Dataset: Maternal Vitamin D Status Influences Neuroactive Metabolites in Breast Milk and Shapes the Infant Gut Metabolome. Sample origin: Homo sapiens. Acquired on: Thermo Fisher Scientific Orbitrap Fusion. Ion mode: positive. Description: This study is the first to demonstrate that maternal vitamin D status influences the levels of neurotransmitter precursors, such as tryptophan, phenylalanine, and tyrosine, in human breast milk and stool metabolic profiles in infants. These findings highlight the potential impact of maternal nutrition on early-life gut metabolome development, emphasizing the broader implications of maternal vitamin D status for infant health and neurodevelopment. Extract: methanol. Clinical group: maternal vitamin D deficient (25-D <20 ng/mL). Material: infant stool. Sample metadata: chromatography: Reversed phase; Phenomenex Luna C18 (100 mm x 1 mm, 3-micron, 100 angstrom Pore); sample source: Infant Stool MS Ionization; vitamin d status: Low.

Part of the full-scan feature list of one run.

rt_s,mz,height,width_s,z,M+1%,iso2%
2085,136.022,1.1e5,4,-,-,-
2087,141.983,1.1e5,7,-,-,-
2087,115.964,4.1e4,11,-,-,-
2087,393.210,1.6e4,6,-,-,-
2087,100.510,7.0e4,4,-,-,-
2090,124.087,9.8e4,4,-,-,-
2090,547.439,4.5e4,4,1,38,-
2091,100.510,1.1e5,3,-,-,-
2092,124.087,1.1e5,1,-,-,-
2092,531.407,2.1e4,4,1,42,-
2092,565.566,2.0e4,4,1,35,-
2092,639.555,1.7e4,4,-,-,-
2093,112.967,7.1e4,2,-,-,-
2093,153.993,6.4e4,2,-,-,-
2093,113.017,4.9e4,3,-,-,-
2093,129.055,2.1e4,2,-,-,-
2094,158.986,8.9e4,3,-,-,-
2094,125.986,7.7e4,2,-,-,-
2095,117.960,7.7e4,2,-,-,-
2095,151.035,2.2e4,8,-,-,-
2096,113.017,1.0e5,3,-,-,-
2096,123.040,6.3e4,8,1,12,15
2096,392.281,1.9e4,11,1,23,-
2096,163.965,1.7e4,13,-,-,-
2097,129.055,3.3e4,5,-,-,-
2097,101.012,2.4e4,8,-,-,-
2097,185.983,1.6e4,9,-,-,-
2097,143.981,1.0e5,16,-,-,-
2097,112.520,7.4e4,12,-,-,-
2097,380.236,5.2e4,12,2,64,-
2097,161.970,4.4e4,11,-,-,-
2097,256.146,4.0e4,17,-,-,-
2097,246.663,3.8e4,7,-,-,-
2097,270.920,2.5e4,5,-,-,-
2097,273.917,1.9e4,6,-,-,-
2098,113.017,1.2e5,2,-,-,-
2098,140.962,9.5e4,9,-,-,-
2098,255.148,8.5e4,19,-,-,-
2098,100.014,6.6e4,7,-,-,-
2098,143.959,6.4e4,10,-,-,-
2098,379.739,5.7e4,13,-,-,-
2098,188.979,4.2e4,10,-,-,-
2098,138.980,4.0e4,14,-,-,-
2098,111.519,4.0e4,11,-,-,-
2098,102.536,3.9e4,8,-,-,-
2098,112.518,3.4e4,12,-,-,-
2098,124.964,2.9e4,14,-,-,-
2098,145.981,2.9e4,12,-,-,-
2098,202.996,2.6e4,13,-,-,-
2098,370.252,2.5e4,8,2,44,-
2098,168.980,2.5e4,7,-,-,-
2098,226.155,2.4e4,8,2,24,-
2098,313.710,2.2e4,8,-,-,-
2098,253.649,2.2e4,10,-,-,-
2098,145.954,2.1e4,11,-,-,-
2098,130.977,1.9e4,13,-,-,-
2098,116.002,1.9e4,12,-,-,-
2098,102.509,1.6e4,14,-,-,-
2098,377.739,1.6e4,8,2,50,-
2098,143.997,8.7e4,8,-,-,-
2098,140.996,7.6e4,11,-,-,-
2098,349.739,7.2e4,7,2,49,-
2098,114.017,3.4e4,15,-,-,-
2098,157.994,2.1e4,21,-,-,-
2098,338.164,1.8e4,8,-,-,-
2098,161.065,1.7e4,9,-,-,-
2098,135.970,1.7e4,22,-,-,-
2098,288.892,1.5e4,6,-,-,-
2099,246.161,1.2e5,9,-,-,-
2099,109.522,1.0e5,10,-,-,-
2099,116.972,8.6e4,15,-,-,-
2099,225.648,3.1e4,6,-,-,-
2099,446.633,2.3e4,5,2,30,-
2099,371.326,2.3e4,3,-,-,-
2099,357.226,1.9e4,8,2,50,-
2099,371.296,1.8e4,4,-,-,-
2099,185.997,7.4e4,14,-,-,-
2099,356.137,3.6e4,26,1,21,-
2099,142.984,3.1e4,12,-,-,-
2099,382.297,3.0e4,9,2,58,-
2099,158.972,2.8e4,9,-,-,-
2099,455.620,2.3e4,6,2,52,-
2099,111.022,2.1e4,9,-,-,-
2099,100.957,2.0e4,13,-,-,-
2099,266.938,1.5e4,14,-,-,-
2100,118.967,3.4e4,15,-,-,-
2100,142.991,3.1e4,12,-,-,-
2100,157.988,3.0e4,14,-,-,-
2100,391.785,3.0e4,14,-,-,-
2100,326.216,2.0e4,12,2,39,-
2100,379.238,1.2e5,14,-,-,-
2100,133.975,4.7e4,22,-,-,-
2100,211.011,2.9e4,12,-,-,-
2100,160.984,2.4e4,25,-,-,-
2101,113.017,1.3e5,9,-,-,-
2101,101.509,5.0e4,17,-,-,-
2101,484.984,4.8e4,25,1,13,-
2101,528.649,3.5e4,6,2,44,-
2101,519.662,3.1e4,5,2,53,-
2101,255.650,3.0e4,14,-,-,-
